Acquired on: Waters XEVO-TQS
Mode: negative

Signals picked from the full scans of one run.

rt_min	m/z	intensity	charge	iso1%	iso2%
2.86	127.781	3.8e6	-	-	-
2.86	478.595	3.7e6	-	-	-
2.86	147.115	3.4e6	-	-	-
2.86	479.235	3.0e6	-	-	-
2.86	479.107	2.9e6	-	-	-
2.86	61.771	2.7e6	-	-	-
2.86	451.326	2.5e6	-	-	-
2.86	449.597	1.8e6	-	-	-
2.90	326.433	2.8e6	-	-	-
2.94	297.370	2.6e6	-	-	-
2.94	253.133	2.2e6	-	-	-
2.99	365.035	2.6e6	-	-	-
3.03	62.027	3.3e6	-	-	-
3.03	147.051	3.0e6	-	-	-
3.03	365.099	2.3e6	-	-	-
3.07	147.244	3.1e6	-	-	-
3.07	62.219	2.9e6	-	-	-
3.07	337.252	2.5e6	-	-	-
3.07	204.351	2.4e6	-	-	-
3.07	295.065	2.4e6	-	-	-
3.12	127.588	3.1e6	-	-	-
3.12	314.270	3.1e6	-	-	-
3.16	301.467	4.3e6	-	-	-
3.16	292.633	2.8e6	-	-	-
3.16	325.857	2.7e6	-	-	-
3.16	325.921	2.2e6	-	-	-
3.21	314.142	2.6e6	-	-	-
3.21	201.342	2.5e6	-	-	-
3.21	325.665	2.4e6	-	-	-
3.21	208.256	1.6e6	-	-	-
3.25	225.733	4.2e6	-	-	-
3.25	314.334	3.6e6	-	-	-
3.25	226.053	3.1e6	-	-	-
3.29	312.222	4.1e6	-	-	-
3.29	314.398	3.0e6	-	-	-
3.29	478.851	2.4e6	-	-	-
3.34	204.287	4.1e6	-	-	-
3.34	297.306	2.1e6	-	-	-
3.34	200.509	1.8e6	-	-	-
3.38	61.899	3.9e6	-	-	-
3.38	114.336	3.8e6	-	-	-
3.38	314.654	3.8e6	-	-	-
3.38	314.847	3.4e6	-	-	-
3.38	301.211	3.0e6	-	-	-
3.38	200.701	3.0e6	-	-	-
3.38	310.301	2.3e6	-	-	-
3.38	147.179	2.0e6	-	-	-
3.43	314.462	4.2e6	-	-	-
3.43	310.365	2.7e6	-	-	-
3.43	150.509	2.7e6	-	-	-
3.43	477.699	1.8e6	-	-	-
3.47	128.037	4.1e6	-	-	-
3.47	312.158	3.8e6	-	-	-
3.47	294.169	3.0e6	-	-	-
3.47	451.390	2.8e6	-	-	-
3.47	218.755	2.5e6	-	-	-
3.47	215.298	2.4e6	-	-	-
3.51	213.249	3.7e6	-	-	-
3.51	314.975	3.0e6	-	-	-
3.51	146.859	2.7e6	-	-	-
3.51	310.237	2.3e6	-	-	-
3.51	115.360	1.6e6	-	-	-
3.51	311.902	1.6e6	-	-	-
3.56	292.697	3.0e6	-	-	-
3.56	450.878	2.5e6	-	-	-
3.56	365.163	2.5e6	-	-	-
3.56	203.198	2.3e6	-	-	-
3.56	61.579	2.2e6	-	-	-
3.56	325.793	1.7e6	-	-	-
3.56	325.921	1.6e6	-	-	-
3.60	306.012	2.7e6	-	-	-
3.60	326.049	1.9e6	-	-	-
3.60	284.566	1.9e6	-	-	-
3.65	61.771	3.5e6	-	-	-
3.65	314.910	2.8e6	-	-	-
3.69	256.398	3.3e6	-	-	-
3.69	222.020	2.9e6	-	-	-
3.69	325.601	2.6e6	-	-	-
3.69	326.241	2.5e6	-	-	-
3.69	325.985	2.1e6	-	-	-
3.69	206.335	2.0e6	-	-	-
3.69	337.316	1.7e6	-	-	-
3.73	325.665	2.6e6	-	-	-
3.73	297.370	2.3e6	-	-	-
3.73	451.070	2.0e6	-	-	-
3.73	478.723	1.9e6	-	-	-
3.82	294.233	3.3e6	-	-	-
3.82	450.686	3.0e6	-	-	-
3.82	127.781	2.5e6	-	-	-
3.82	146.539	2.5e6	-	-	-
3.82	221.252	2.1e6	-	-	-
3.82	451.326	2.0e6	-	-	-
3.87	294.361	3.9e6	-	-	-
3.87	301.659	3.8e6	-	-	-
3.87	295.065	3.6e6	-	-	-
3.87	146.603	2.7e6	-	-	-
3.87	179.447	2.1e6	-	-	-
3.91	301.723	4.0e6	-	-	-
3.91	301.915	3.6e6	-	-	-
3.91	301.275	3.4e6	-	-	-
3.91	301.339	3.1e6	-	-	-
3.91	256.142	3.0e6	-	-	-
3.91	304.092	2.9e6	-	-	-
3.91	310.173	2.3e6	-	-	-
3.91	302.107	1.8e6	-	-	-
3.95	216.258	4.3e6	-	-	-
3.95	201.342	4.1e6	-	-	-
3.95	201.278	3.8e6	-	-	-
3.95	294.297	3.8e6	-	-	-
3.95	301.787	3.5e6	-	-	-
3.95	127.909	2.7e6	-	-	-
3.95	298.906	2.2e6	-	-	-
4.00	478.979	2.0e6	-	-	-
4.04	254.542	3.2e6	-	-	-
4.04	127.717	3.0e6	-	-	-
4.08	200.637	3.5e6	-	-	-
4.08	296.474	3.3e6	-	-	-
4.08	208.192	2.9e6	-	-	-
4.13	200.701	4.4e6	-	-	-
4.13	301.851	4.1e6	-	-	-
4.13	207.488	3.8e6	-	-	-
4.13	296.538	3.7e6	-	-	-
4.13	301.403	3.4e6	-	-	-
4.13	292.569	3.3e6	-	-	-
4.13	127.973	2.4e6	-	-	-
4.17	312.286	4.4e6	-	-	-
4.17	200.509	3.8e6	-	-	-
4.17	303.131	3.7e6	-	-	-
4.17	292.825	3.5e6	-	-	-
4.17	221.380	3.0e6	-	-	-
4.17	450.750	3.0e6	-	-	-
4.17	310.429	2.9e6	-	-	-
4.17	298.650	2.4e6	-	-	-
4.17	150.509	2.2e6	-	-	-
4.17	310.109	2.1e6	-	-	-
4.22	200.573	3.9e6	-	-	-
4.22	292.441	3.9e6	-	-	-
4.22	301.595	3.8e6	-	-	-
4.22	314.142	3.7e6	-	-	-
4.22	301.979	3.5e6	-	-	-
4.22	207.360	3.1e6	-	-	-
4.22	450.814	2.9e6	-	-	-
4.22	296.282	2.6e6	-	-	-
4.22	61.963	2.2e6	-	-	-
4.22	293.145	2.0e6	-	-	-
4.22	201.406	1.7e6	-	-	-
4.26	294.489	4.3e6	-	-	-
4.26	292.633	4.3e6	-	-	-
4.26	292.889	4.1e6	-	-	-
4.26	292.249	3.2e6	-	-	-
4.26	61.835	3.0e6	-	-	-
4.26	310.237	2.8e6	-	-	-
4.26	61.579	2.4e6	-	-	-
4.26	256.398	2.4e6	-	-	-
4.26	204.735	1.9e6	-	-	-
4.30	62.091	2.5e6	-	-	-
4.30	296.346	2.4e6	-	-	-
4.30	312.030	2.0e6	-	-	-
4.35	314.718	4.1e6	-	-	-
4.35	314.975	3.3e6	-	-	-
4.35	284.502	3.0e6	-	-	-
4.35	314.910	3.0e6	-	-	-
4.35	311.518	2.9e6	-	-	-
4.35	293.081	2.6e6	-	-	-
4.35	315.039	2.3e6	-	-	-
4.35	477.699	1.9e6	-	-	-
4.35	61.643	1.9e6	-	-	-
4.35	298.778	1.9e6	-	-	-
4.39	314.526	4.2e6	-	-	-
4.39	312.350	4.2e6	-	-	-
4.39	314.334	4.0e6	-	-	-
4.39	292.953	3.7e6	-	-	-
4.39	314.782	3.4e6	-	-	-
4.39	292.184	3.2e6	-	-	-
4.39	312.094	2.9e6	-	-	-
4.39	147.051	2.7e6	-	-	-
4.39	61.899	2.3e6	-	-	-
4.39	296.410	2.0e6	-	-	-
4.39	301.147	2.0e6	-	-	-
4.44	314.270	4.3e6	-	-	-
4.44	294.553	4.0e6	-	-	-
4.44	303.195	3.9e6	-	-	-
4.44	292.312	3.9e6	-	-	-
4.44	312.862	3.9e6	-	-	-
4.44	312.990	3.7e6	-	-	-
4.44	203.198	3.0e6	-	-	-
4.48	297.242	2.4e6	-	-	-
4.48	127.909	2.2e6	-	-	-
4.61	344.934	3.7e6	-	-	-
4.66	365.035	2.5e6	-	-	-
4.70	179.382	3.4e6	-	-	-
4.74	208.192	3.7e6	-	-	-
4.74	449.853	3.4e6	-	-	-
4.74	201.150	3.2e6	-	-	-
4.74	200.958	3.2e6	-	-	-
4.74	299.162	2.9e6	-	-	-
4.74	478.531	2.7e6	-	-	-
4.74	364.971	2.1e6	-	-	-
4.79	283.670	4.2e6	-	-	-
4.79	478.147	3.5e6	-	-	-
4.79	201.214	2.9e6	-	-	-
4.79	207.296	2.5e6	-	-	-
4.79	127.845	1.9e6	-	-	-
4.79	221.956	1.6e6	-	-	-
4.83	151.085	4.3e6	-	-	-
4.83	312.670	4.2e6	-	-	-
4.83	207.744	4.1e6	-	-	-
4.83	305.948	2.9e6	-	-	-
4.83	200.509	2.6e6	-	-	-
4.83	201.278	2.5e6	-	-	-
4.83	128.101	2.4e6	-	-	-
4.83	294.169	2.4e6	-	-	-
4.83	62.283	1.2e6	-	-	-
4.88	123.427	4.2e6	-	-	-
4.88	284.182	3.5e6	-	-	-
4.88	450.302	3.5e6	-	-	-
4.88	150.957	3.1e6	-	-	-
4.88	478.019	2.8e6	-	-	-
4.88	255.694	1.9e6	-	-	-
4.88	326.369	1.8e6	-	-	-
4.88	256.270	1.7e6	-	-	-
4.88	127.909	1.7e6	-	-	-
4.92	213.185	4.1e6	-	-	-
4.92	151.149	3.1e6	-	-	-
4.92	449.725	3.0e6	-	-	-
4.92	151.277	2.3e6	-	-	-
4.92	200.573	2.0e6	-	-	-
4.96	450.366	3.9e6	-	-	-
4.96	301.915	3.1e6	-	-	-
4.96	200.829	3.1e6	-	-	-
4.96	201.086	2.8e6	-	-	-
4.96	301.467	2.6e6	-	-	-
4.96	200.765	2.6e6	-	-	-
4.96	205.183	2.5e6	-	-	-
4.96	221.636	2.0e6	-	-	-
4.96	256.142	2.0e6	-	-	-
5.01	303.836	3.7e6	-	-	-
5.01	301.787	3.5e6	-	-	-
5.01	314.206	3.3e6	-	-	-
5.01	114.336	3.2e6	-	-	-
5.01	301.211	3.1e6	-	-	-
5.01	207.424	2.9e6	-	-	-
5.01	312.094	2.9e6	-	-	-
5.01	314.847	2.8e6	-	-	-
5.01	298.970	2.8e6	-	-	-
5.01	284.118	2.5e6	-	-	-
5.01	298.778	2.1e6	-	-	-
5.01	311.518	2.1e6	-	-	-
5.05	283.734	3.7e6	-	-	-
5.05	292.312	3.5e6	-	-	-
5.05	283.926	3.0e6	-	-	-
5.05	314.782	3.0e6	-	-	-
5.05	223.941	2.8e6	-	-	-
5.05	303.195	2.8e6	-	-	-
5.05	124.259	2.8e6	-	-	-
5.05	450.558	2.7e6	-	-	-
5.05	225.733	2.2e6	-	-	-
5.05	303.131	2.2e6	-	-	-
5.05	128.037	2.0e6	-	-	-
5.05	296.346	2.0e6	-	-	-
5.05	451.006	1.3e6	-	-	-
5.09	312.862	4.0e6	-	-	-
5.09	299.034	3.2e6	-	-	-
5.09	301.723	3.2e6	-	-	-
5.09	298.522	3.0e6	-	-	-
5.09	150.573	3.0e6	-	-	-
5.09	324.513	2.4e6	-	-	-
5.09	213.249	2.2e6	-	-	-
5.09	314.334	1.9e6	-	-	-
5.14	303.451	3.9e6	-	-	-
5.14	292.633	3.8e6	-	-	-
5.14	293.017	3.5e6	-	-	-
5.14	478.275	3.3e6	-	-	-
5.14	126.244	3.2e6	-	-	-
5.14	449.789	3.1e6	-	-	-
5.14	215.234	2.8e6	-	-	-
5.14	150.829	2.7e6	-	-	-
5.14	302.043	2.7e6	-	-	-
5.14	216.258	2.3e6	-	-	-
5.14	477.699	1.5e6	-	-	-
5.18	206.271	4.3e6	-	-	-
5.18	294.361	4.2e6	-	-	-
5.18	312.606	3.7e6	-	-	-
5.18	339.237	3.6e6	-	-	-
5.18	292.761	3.6e6	-	-	-
5.18	284.054	3.2e6	-	-	-
5.18	301.275	2.8e6	-	-	-
5.18	127.652	2.3e6	-	-	-
5.18	392.497	1.7e6	-	-	-
5.23	303.964	4.3e6	-	-	-
5.23	312.734	4.2e6	-	-	-
5.23	205.247	4.2e6	-	-	-
5.23	303.387	3.9e6	-	-	-
5.23	224.005	3.4e6	-	-	-
5.23	312.798	3.4e6	-	-	-
5.23	312.990	2.9e6	-	-	-
5.23	314.398	2.7e6	-	-	-
5.23	314.462	2.6e6	-	-	-
5.23	301.979	2.6e6	-	-	-
5.23	313.054	1.8e6	-	-	-
5.23	221.764	1.5e6	-	-	-
5.27	303.259	4.2e6	-	-	-
5.27	301.851	3.7e6	-	-	-
5.27	312.542	3.7e6	-	-	-
5.27	312.414	3.7e6	-	-	-
5.27	208.128	3.7e6	-	-	-
5.27	223.685	3.6e6	-	-	-
5.27	301.659	3.3e6	-	-	-
5.27	304.028	3.2e6	-	-	-
5.27	478.211	2.4e6	-	-	-
5.27	310.429	2.2e6	-	-	-
5.31	312.286	4.2e6	-	-	-
5.31	292.697	4.0e6	-	-	-
5.31	284.246	3.5e6	-	-	-
5.31	478.403	3.5e6	-	-	-
5.31	284.438	3.2e6	-	-	-
5.31	150.893	3.1e6	-	-	-
5.31	478.339	2.9e6	-	-	-
5.31	301.595	2.7e6	-	-	-
5.31	477.891	2.6e6	-	-	-
5.31	284.310	2.6e6	-	-	-
5.31	116.320	2.0e6	-	-	-
5.31	212.161	1.3e6	-	-	-
5.36	204.287	3.5e6	-	-	-
5.36	301.403	3.0e6	-	-	-
5.36	477.955	2.9e6	-	-	-
5.36	204.351	2.8e6	-	-	-
5.36	298.906	2.7e6	-	-	-
5.36	146.795	2.6e6	-	-	-
5.36	284.374	2.5e6	-	-	-
5.36	127.973	2.4e6	-	-	-
5.36	283.862	2.3e6	-	-	-
5.36	296.410	2.1e6	-	-	-
5.36	211.649	2.0e6	-	-	-
5.36	256.334	1.9e6	-	-	-
5.40	478.083	2.9e6	-	-	-
5.40	221.892	2.9e6	-	-	-
5.40	314.910	2.4e6	-	-	-
5.40	120.994	2.2e6	-	-	-
5.40	232.967	1.9e6	-	-	-
5.40	146.603	1.9e6	-	-	-
5.40	218.243	1.5e6	-	-	-
5.40	403.316	1.4e6	-	-	-
5.40	394.674	1.1e6	-	-	-
5.45	164.850	4.1e6	-	-	-
5.45	303.323	3.6e6	-	-	-
5.45	299.034	2.2e6	-	-	-
5.45	325.601	1.9e6	-	-	-
5.45	219.011	1.7e6	-	-	-
5.45	127.524	1.7e6	-	-	-
5.45	221.572	1.6e6	-	-	-
5.45	326.049	1.4e6	-	-	-
5.49	301.531	4.4e6	-	-	-
5.49	164.978	3.6e6	-	-	-
5.49	292.249	3.2e6	-	-	-
5.49	211.457	1.8e6	-	-	-
5.49	339.493	1.8e6	-	-	-
5.49	325.793	1.7e6	-	-	-
5.53	311.454	3.1e6	-	-	-
5.53	147.115	2.8e6	-	-	-
5.53	314.270	2.7e6	-	-	-
5.53	450.686	1.5e6	-	-	-
5.58	292.441	4.3e6	-	-	-
5.58	449.917	3.9e6	-	-	-
5.58	208.064	3.8e6	-	-	-
5.58	211.713	3.8e6	-	-	-
5.58	164.722	3.7e6	-	-	-
5.58	165.042	3.6e6	-	-	-
5.58	223.813	3.6e6	-	-	-
5.58	210.561	3.6e6	-	-	-
5.58	210.497	3.1e6	-	-	-
5.58	211.521	2.5e6	-	-	-
5.58	210.433	2.5e6	-	-	-
5.58	150.701	2.3e6	-	-	-
5.58	339.429	2.2e6	-	-	-
5.58	146.987	2.2e6	-	-	-
5.58	217.603	2.1e6	-	-	-
5.58	221.956	1.9e6	-	-	-
5.58	127.717	1.7e6	-	-	-
5.62	223.749	3.9e6	-	-	-
5.62	146.859	3.5e6	-	-	-
5.62	165.234	3.4e6	-	-	-
5.62	164.529	2.7e6	-	-	-
5.62	147.051	2.6e6	-	-	-
5.62	449.725	2.5e6	-	-	-
5.62	165.298	2.3e6	-	-	-
5.62	311.582	1.9e6	-	-	-
5.62	256.078	1.9e6	-	-	-
5.62	217.987	1.7e6	-	-	-
5.67	294.681	4.3e6	-	-	-
5.67	296.986	3.4e6	-	-	-
5.67	312.222	3.2e6	-	-	-
5.67	477.827	3.1e6	-	-	-
5.67	174.773	2.2e6	-	-	-
5.67	298.522	1.9e6	-	-	-
5.67	217.859	1.8e6	-	-	-
5.67	256.398	1.7e6	-	-	-
5.67	174.901	1.5e6	-	-	-
5.67	383.215	1.3e6	-	-	-
5.71	292.953	4.3e6	-	-	-
